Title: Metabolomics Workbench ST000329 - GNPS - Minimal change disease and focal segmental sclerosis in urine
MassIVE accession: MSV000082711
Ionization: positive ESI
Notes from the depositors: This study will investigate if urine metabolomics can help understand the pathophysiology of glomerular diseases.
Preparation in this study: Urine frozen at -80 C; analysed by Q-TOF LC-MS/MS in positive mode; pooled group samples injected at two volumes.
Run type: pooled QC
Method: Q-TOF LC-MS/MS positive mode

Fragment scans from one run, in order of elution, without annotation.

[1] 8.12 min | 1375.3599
# Mass,INTENSITY
73.052,29
222.084,32
281.058,31
282.047,96
285.176,28
297.082,62
298.077,54
299.087,39
355.074,95
356.074,41
357.060,90
358.071,51
360.071,42
372.094,100
373.102,63
374.100,52
375.091,49
429.077,31
430.091,24
431.086,83
431.123,33
433.122,29
445.123,43
447.127,96
448.112,77
449.124,42
505.095,32
507.098,24

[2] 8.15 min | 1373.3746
# Mass,INTENSITY
209.029,13
221.087,22
223.070,14
269.974,10
281.044,14
282.051,15
283.050,14
341.017,15
342.033,14
343.012,13
355.069,64
356.070,48
357.067,51
358.058,14
371.098,100
372.099,70
373.098,45
374.104,31
429.085,56
430.089,22
431.084,29
432.093,16
445.119,53
446.117,36
447.107,23
504.098,16
505.109,29
506.099,13

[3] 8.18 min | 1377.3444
# Mass,INTENSITY
73.042,26
126.019,20
224.053,26
283.056,21
322.170,15
337.280,19
343.010,40
357.075,100
357.143,17
360.066,26
369.132,23
371.101,65
373.099,83
374.107,26
394.115,28
430.058,19
431.072,17
432.085,26
437.088,40
446.132,22
446.845,19
447.110,15
447.153,28
450.110,28
450.171,21
700.948,16
804.188,23
1020.350,25

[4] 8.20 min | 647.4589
# Mass,INTENSITY
124.016,5
234.750,4
252.317,4
254.293,5
281.974,5
323.032,4
336.803,8
369.824,8
408.154,5
443.297,4
467.070,4
524.870,4
538.924,5
543.345,4
559.587,4
591.392,4
634.154,5
641.844,4
647.459,100

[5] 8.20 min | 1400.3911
# Mass,INTENSITY
45.043,100
45.055,47
63.096,10
97.036,9
108.132,10
175.209,9
310.773,10
348.811,9
365.166,13
383.829,9
405.370,12
452.060,9
471.127,9
525.858,9
593.010,10
602.433,11
651.835,18
669.048,10
719.317,9
724.626,10
725.105,9
733.093,10
793.191,9
825.843,10
827.660,9
998.076,10
1096.625,9
1149.798,13

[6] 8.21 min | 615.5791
# Mass,INTENSITY
52.034,4
71.081,10
151.899,4
163.180,4
184.967,4
212.172,4
277.322,4
280.876,5
284.004,6
296.134,4
305.258,4
333.041,4
351.259,4
354.250,5
360.148,9
379.912,4
475.281,4
516.806,5
530.926,4
570.223,5
597.509,4
610.042,7
615.584,100

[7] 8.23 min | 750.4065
# Mass,INTENSITY
86.107,7
90.058,7
142.883,7
168.082,7
226.826,7
259.272,7
265.908,7
323.177,7
357.881,7
357.945,9
366.144,8
389.397,8
405.706,9
439.965,9
498.003,8
519.283,15
566.539,7
570.497,9
605.584,7
637.744,9
709.374,100
709.513,8
709.659,7
710.435,11
721.151,7
732.667,27
732.754,7
735.568,7

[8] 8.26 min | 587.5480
# Mass,INTENSITY
89.054,23
120.889,9
124.157,12
165.090,55
192.233,14
242.738,8
247.080,9
284.285,8
305.319,9
310.211,8
335.941,9
346.962,9
382.852,15
425.294,10
447.735,8
463.203,9
486.347,8
502.490,16
504.872,13
558.025,11
587.548,100

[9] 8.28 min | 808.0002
# Mass,INTENSITY
56.961,6
58.921,6
67.973,6
76.940,6
79.943,6
123.988,6
155.983,7
202.227,6
212.224,6
236.752,6
265.746,7
316.050,7
456.674,18
530.966,10
557.661,12
559.560,12
591.385,11
639.473,6
649.770,6
668.721,6
669.970,6
723.436,6
797.678,7
807.999,100

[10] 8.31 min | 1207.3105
# Mass,INTENSITY
175.093,10
226.171,12
269.993,35
281.045,43
283.042,27
295.093,35
355.069,28
356.077,47
357.071,40
371.096,100
371.196,15
372.113,24
373.102,19
429.089,25
430.130,17
430.816,16
431.087,14
445.127,36
446.118,42
503.140,13
520.138,18
577.613,10
618.715,12
669.162,10
771.788,13
818.497,11
1036.719,20
1171.913,11

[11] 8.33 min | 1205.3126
# Mass,INTENSITY
147.054,27
221.136,13
281.044,30
281.097,18
282.041,45
297.080,42
341.021,24
341.065,18
355.060,47
355.117,13
356.058,20
371.101,83
372.092,57
428.962,25
429.090,52
430.109,19
430.144,17
445.114,100
446.104,16
447.126,18
503.095,19
512.544,13
658.005,21
670.740,14
1051.582,17
1096.857,14
1099.610,14
1184.966,17

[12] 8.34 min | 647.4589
# Mass,INTENSITY
59.071,17
59.088,6
98.109,4
109.860,3
133.084,6
203.004,3
235.093,6
252.993,3
262.158,4
275.855,4
291.105,8
306.675,3
340.323,7
414.170,4
419.772,11
466.239,4
471.209,4
474.815,3
481.670,4
512.362,4
528.100,3
559.152,4
570.387,4
601.911,4
603.146,4
614.891,3
633.604,4
647.455,100

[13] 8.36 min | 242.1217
# Mass,INTENSITY
51.049,13
106.064,100
138.118,10
178.065,25
178.093,10
179.132,10
184.952,11
197.194,17
209.837,11
214.082,13

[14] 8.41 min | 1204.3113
# Mass,INTENSITY
41.053,6
69.987,6
200.809,13
221.071,13
223.059,23
252.080,8
281.050,21
291.222,5
355.074,31
371.095,100
371.263,5
372.105,7
429.076,24
445.119,63
445.210,11
446.107,11
519.128,15
519.167,12
527.108,7
616.726,6
624.223,6
700.074,6
732.503,7
761.736,5
860.148,5
1107.481,9
1122.498,6
1146.849,5

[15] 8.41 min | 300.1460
# Mass,INTENSITY
43.019,83
45.033,36
55.048,13
71.878,11
91.878,12
99.089,12
106.061,100
106.093,24
115.102,12
121.990,11
122.136,19
126.020,13
135.096,15
136.972,13
182.081,11
190.995,13
259.992,21

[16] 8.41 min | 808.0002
# Mass,INTENSITY
79.082,10
87.022,7
119.008,7
350.971,12
365.397,7
375.415,19
378.882,9
390.067,7
427.393,12
500.483,8
503.095,7
503.804,10
511.128,9
511.518,7
520.955,7
523.553,10
536.276,13
550.857,7
569.489,8
591.850,8
609.914,7
632.723,7
651.484,7
652.250,7
729.195,7
761.086,8
790.544,11
808.007,100

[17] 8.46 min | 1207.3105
# Mass,INTENSITY
73.043,22
73.065,11
224.072,13
245.188,12
281.046,25
298.076,17
341.024,14
342.017,28
355.084,29
356.077,50
357.058,20
371.097,100
372.094,32
429.107,27
429.248,11
430.089,68
430.156,14
431.094,12
445.129,44
446.105,23
447.116,22
448.130,31
465.235,20
503.095,13
596.156,11
798.805,14
894.244,13
1183.111,12

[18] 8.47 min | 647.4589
# Mass,INTENSITY
63.032,3
110.125,3
124.888,3
235.984,4
259.254,3
262.209,3
270.291,3
292.066,4
320.118,3
354.315,3
370.311,3
374.209,3
378.458,3
425.981,3
438.412,3
441.300,12
441.376,4
449.852,5
481.280,3
522.581,4
535.343,7
535.782,4
536.114,3
538.151,3
552.490,3
590.589,3
595.839,3
647.453,100

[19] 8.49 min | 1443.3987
# Mass,INTENSITY
73.049,12
147.064,8
221.083,23
222.078,4
281.049,24
282.050,7
295.100,7
341.025,15
355.070,74
356.076,12
371.099,100
371.201,4
372.102,23
429.091,60
445.120,74
446.125,8
503.111,35
504.106,18
519.132,23
519.208,5
520.140,7
577.138,8
651.134,4
669.156,4
948.255,4

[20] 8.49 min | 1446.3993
# Mass,INTENSITY
147.060,15
170.055,10
221.088,13
266.994,12
295.098,13
341.012,13
355.065,100
356.070,49
357.059,22
358.062,10
371.103,57
372.104,40
373.099,23
374.112,13
429.085,51
430.086,20
431.079,26
432.094,16
433.084,10
445.124,51
446.128,35
447.125,48
448.115,25
503.118,23
504.108,10
505.104,27
507.102,13
520.136,11

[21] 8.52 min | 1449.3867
# Mass,INTENSITY
223.058,41
281.049,62
282.046,21
284.047,25
327.002,21
343.005,39
355.066,27
356.071,43
357.068,39
358.075,17
359.048,17
371.097,89
372.095,95
373.106,66
374.103,36
380.909,17
429.081,61
431.080,100
432.085,88
445.114,55
446.114,35
447.100,46
448.113,38
449.112,27
503.127,26
504.093,21
505.095,17
1146.487,30

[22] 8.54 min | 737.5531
# Mass,INTENSITY
57.960,3
76.955,2
102.107,3
138.888,2
155.890,3
190.905,3
204.172,7
209.025,3
257.969,3
279.721,3
368.092,2
385.720,3
413.239,10
414.244,2
541.473,3
552.733,2
557.410,3
558.908,3
568.893,2
587.066,2
673.901,3
678.459,6
737.553,100

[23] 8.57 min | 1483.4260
# Mass,INTENSITY
55.963,8
59.061,100
163.145,7
214.860,7
252.016,7
276.035,7
322.998,7
340.817,8
387.054,8
437.767,8
448.841,7
449.827,8
476.979,14
511.076,7
654.003,7
667.474,7
702.028,7
730.110,7
745.431,6
793.377,7
796.940,7
864.647,13
941.043,7
1006.535,12
1021.145,7
1027.138,7
1109.500,8
1141.767,8

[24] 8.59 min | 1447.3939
# Mass,INTENSITY
208.036,18
221.088,51
252.955,26
281.054,44
282.056,27
342.016,23
355.068,100
356.062,42
357.063,63
358.904,19
371.097,58
372.105,91
372.165,17
373.102,43
374.097,23
374.134,23
429.075,18
430.079,31
431.083,71
432.094,26
445.119,34
445.478,20
446.119,21
447.109,28
503.101,19
504.098,33
505.113,24
522.128,27

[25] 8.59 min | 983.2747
# Mass,INTENSITY
207.023,34
209.022,18
221.084,66
222.079,13
223.082,17
281.053,100
283.050,17
341.019,15
342.036,21
342.094,11
355.069,54
356.071,41
356.116,14
357.059,39
429.088,91
429.153,14
430.085,76
431.080,39
431.113,33
432.078,13
475.011,21
475.061,11
477.044,30
505.115,19
506.104,35
625.020,12
860.871,12
861.025,11

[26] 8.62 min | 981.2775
# Mass,INTENSITY
73.042,20
207.025,13
221.082,57
222.088,18
281.051,100
295.109,9
296.087,22
341.016,32
341.066,10
342.015,10
345.986,15
355.074,67
356.073,22
357.047,9
357.089,11
415.057,13
429.090,92
430.085,35
431.084,26
503.092,59
504.102,67
504.151,23
505.107,13
535.880,9
577.112,9
578.144,28
909.212,11
981.279,67

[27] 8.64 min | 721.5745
# Mass,INTENSITY
57.036,4
263.127,8
283.267,5
347.295,12
397.277,68
398.273,7
492.574,3
721.576,100

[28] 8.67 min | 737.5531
# Mass,INTENSITY
47.069,5
204.973,8
228.143,5
231.748,100
235.252,6
280.895,9
295.996,6
300.310,5
305.746,19
311.178,16
326.079,6
332.224,6
347.868,5
354.196,7
368.168,5
369.217,6
370.344,5
383.339,5
384.248,12
443.866,6
490.281,7
499.096,6
514.300,5
525.026,5
534.027,5
579.416,8
584.650,5
737.562,75

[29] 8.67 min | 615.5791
# Mass,INTENSITY
83.893,4
85.088,5
89.056,6
125.904,5
155.002,4
182.848,6
202.840,4
214.782,4
261.961,4
276.722,5
300.858,4
313.381,4
316.776,4
360.112,4
388.966,5
389.306,8
407.813,4
411.964,4
428.011,5
446.143,8
482.339,4
528.148,14
557.389,4
575.488,4
597.186,6
614.031,4
615.578,100

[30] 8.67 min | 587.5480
# Mass,INTENSITY
86.984,4
156.113,4
167.948,4
168.216,4
194.805,4
199.881,4
203.880,5
226.740,5
249.125,4
282.060,5
284.158,4
311.888,4
344.197,6
345.195,4
374.168,4
383.120,4
431.034,4
446.410,4
481.128,5
529.034,4
538.364,4
559.431,4
573.863,4
587.554,100

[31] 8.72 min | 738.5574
# Mass,INTENSITY
69.067,65
130.844,46
133.087,100
147.047,45
147.194,42
208.791,49
245.740,52
256.893,48
328.195,64
352.653,42
386.785,67
401.707,42
405.441,45
434.225,46
464.245,76
493.428,46
500.381,42
611.633,50
616.644,62
637.544,45

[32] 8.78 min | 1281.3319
# Mass,INTENSITY
99.049,11
112.070,13
238.248,16
242.005,12
253.819,20
276.980,15
297.064,40
319.050,11
355.060,16
356.068,29
371.095,66
371.261,15
372.098,40
373.090,11
395.404,31
430.092,61
431.092,30
445.116,42
446.112,100
446.188,16
446.266,17
448.115,21
521.151,15
578.134,13
823.353,12
902.279,11
928.403,41
1101.619,18

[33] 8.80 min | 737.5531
# Mass,INTENSITY
81.886,6
147.835,10
200.955,10
201.028,7
301.723,14
306.041,8
341.193,7
381.304,11
387.777,7
399.901,6
405.000,7
413.307,6
421.251,9
429.818,8
443.707,7
456.986,7
483.234,10
508.132,7
520.311,8
554.272,8
555.409,7
574.964,6
697.226,9
732.761,14
737.549,100

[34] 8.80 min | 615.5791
# Mass,INTENSITY
56.084,9
90.943,23
102.109,12
126.901,8
134.059,9
168.872,12
240.997,17
251.821,16
278.191,52
287.801,12
304.836,10
307.913,10
318.048,9
355.812,9
391.826,9
399.103,9
416.338,12
436.703,8
450.887,9
580.849,10
615.587,100

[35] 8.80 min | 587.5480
# Mass,INTENSITY
71.893,3
126.964,3
165.022,3
184.992,5
185.088,4
195.994,2
199.125,8
199.154,4
312.679,3
321.393,2
351.154,3
390.111,3
392.349,3
394.948,3
435.925,3
450.168,3
456.331,2
462.561,3
496.980,3
515.372,3
587.547,100

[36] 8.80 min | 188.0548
# Mass,INTENSITY
57.074,16
77.025,9
93.056,100
94.058,38
100.093,10
106.064,32
107.048,14
107.954,13
121.940,9
147.898,10
170.048,63
170.095,14
172.920,10

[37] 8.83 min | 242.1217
# Mass,INTENSITY
43.997,10
58.928,10
80.949,16
80.973,17
106.065,100
147.005,10
200.093,15
214.094,55
219.857,10

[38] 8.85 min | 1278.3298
# Mass,INTENSITY
72.929,10
131.857,8
222.795,9
280.241,9
315.376,17
341.011,17
355.082,23
371.099,100
371.200,10
372.270,14
429.074,17
445.117,91
445.691,8
446.382,9
503.106,12
519.140,14
558.596,11
615.134,10
676.304,8
711.006,10
721.543,10
734.714,9
875.651,10
884.913,9
948.777,9
1078.860,15
1149.955,8
1164.668,10

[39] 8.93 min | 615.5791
# Mass,INTENSITY
99.119,100
156.910,59
222.761,60
302.125,64
311.887,69
328.260,53
340.197,60
345.732,60
398.254,55
427.168,56
428.355,55
463.526,55
483.146,68
502.091,69
547.922,59
548.769,56
550.358,55
554.981,77
591.514,59
596.286,98
597.397,82
598.998,55

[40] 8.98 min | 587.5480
# Mass,INTENSITY
61.023,8
64.016,6
125.125,8
125.157,5
133.088,21
150.129,6
155.876,5
156.105,9
228.135,6
239.858,6
290.135,6
296.204,6
312.020,6
314.286,7
333.325,13
353.105,6
357.005,8
407.884,6
428.059,6
434.416,5
436.178,5
471.500,7
472.051,14
472.149,7
473.798,17
556.494,5
587.544,100

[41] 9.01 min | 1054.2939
# Mass,INTENSITY
221.086,20
222.088,16
267.054,5
281.048,48
281.092,12
295.098,14
309.188,5
355.070,100
356.073,6
369.131,4
429.092,43
429.236,4
432.067,5
502.734,5
503.102,34
534.843,5
578.120,7
850.687,6
1054.297,55

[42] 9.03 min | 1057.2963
# Mass,INTENSITY
73.050,27
79.895,26
147.069,25
221.085,71
221.136,15
281.053,100
281.115,18
282.049,35
283.065,17
295.101,43
296.097,12
341.029,32
343.011,18
347.025,14
355.065,78
356.064,39
356.139,12
357.066,13
390.317,13
415.030,19
430.090,39
431.096,46
497.688,20
503.102,24
504.110,21
505.115,22
505.366,12
1057.289,90

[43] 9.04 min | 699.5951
# Mass,INTENSITY
56.059,54
57.030,19
57.069,52
71.083,32
73.031,27
85.098,41
94.908,9
97.097,31
98.109,10
104.999,38
111.115,100
123.006,14
139.946,22
143.916,30
177.024,8
195.211,26
311.327,9
340.288,9
357.202,67
357.263,11
367.175,33
429.303,45
447.311,42
493.300,12
522.702,9
667.476,10
682.594,16
699.590,18

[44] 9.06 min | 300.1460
# Mass,INTENSITY
48.908,17
58.028,16
85.894,17
89.054,40
93.093,17
106.061,100
153.169,16
177.070,15
229.124,47
243.185,21
251.169,15
273.061,15

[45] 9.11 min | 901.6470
# Mass,INTENSITY
66.944,26
96.082,26
100.956,27
124.118,26
137.031,32
150.950,28
184.795,29
218.924,100
219.779,26
261.784,26
397.075,26
409.103,33
460.074,27
472.051,35
506.593,29
514.419,26
538.564,26
596.161,31
601.658,41
605.709,44
613.324,26
621.989,40
641.916,26
660.794,32
712.953,33
776.934,27
787.039,31
876.482,37

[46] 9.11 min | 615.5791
# Mass,INTENSITY
104.009,7
109.102,29
117.982,10
118.052,33
119.058,7
124.078,13
168.806,8
177.118,12
221.050,7
229.952,7
249.878,7
297.847,8
318.021,7
338.292,7
379.244,15
388.761,10
396.980,10
400.114,9
424.488,8
454.212,7
501.512,7
584.267,8
615.575,100

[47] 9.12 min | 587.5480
# Mass,INTENSITY
60.951,7
117.051,34
132.888,9
178.855,7
202.791,7
257.209,13
290.809,7
310.094,6
345.964,10
370.709,8
390.691,8
404.119,7
488.222,9
496.687,8
509.830,7
527.187,7
532.807,13
549.161,22
557.537,9
587.556,100

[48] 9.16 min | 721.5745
# Mass,INTENSITY
58.940,3
59.064,12
100.997,3
124.004,4
235.104,9
263.932,4
347.279,9
365.446,3
375.792,3
380.842,12
397.271,53
436.885,3
485.054,3
489.543,3
526.226,3
556.237,4
657.804,3
677.335,4
688.005,3
706.693,4
721.582,100

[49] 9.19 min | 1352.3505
# Mass,INTENSITY
74.031,10
85.878,9
221.084,24
329.810,9
355.064,22
371.106,39
377.028,9
429.093,13
445.118,100
472.411,9
503.157,12
505.972,8
519.136,14
519.212,11
570.648,9
595.117,9
606.981,10
615.699,18
617.459,8
786.234,12
802.606,9
819.205,9
819.468,13
822.694,8
873.150,12
924.500,9
1009.579,12
1169.236,17

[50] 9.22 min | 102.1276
# Mass,INTENSITY
43.969,100
49.805,14
56.519,16
59.481,14
64.394,19
71.057,46
73.360,26

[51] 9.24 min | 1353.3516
# Mass,INTENSITY
124.002,12
177.176,11
181.227,13
295.275,11
297.054,25
297.193,12
305.322,17
332.706,15
355.069,39
360.178,12
371.103,53
372.154,12
373.101,12
429.087,42
430.069,30
445.111,100
445.172,31
469.755,12
503.101,17
567.333,14
604.564,11
626.511,11
713.797,13
742.987,24
759.535,12
1030.788,11
1129.110,12
1170.126,11
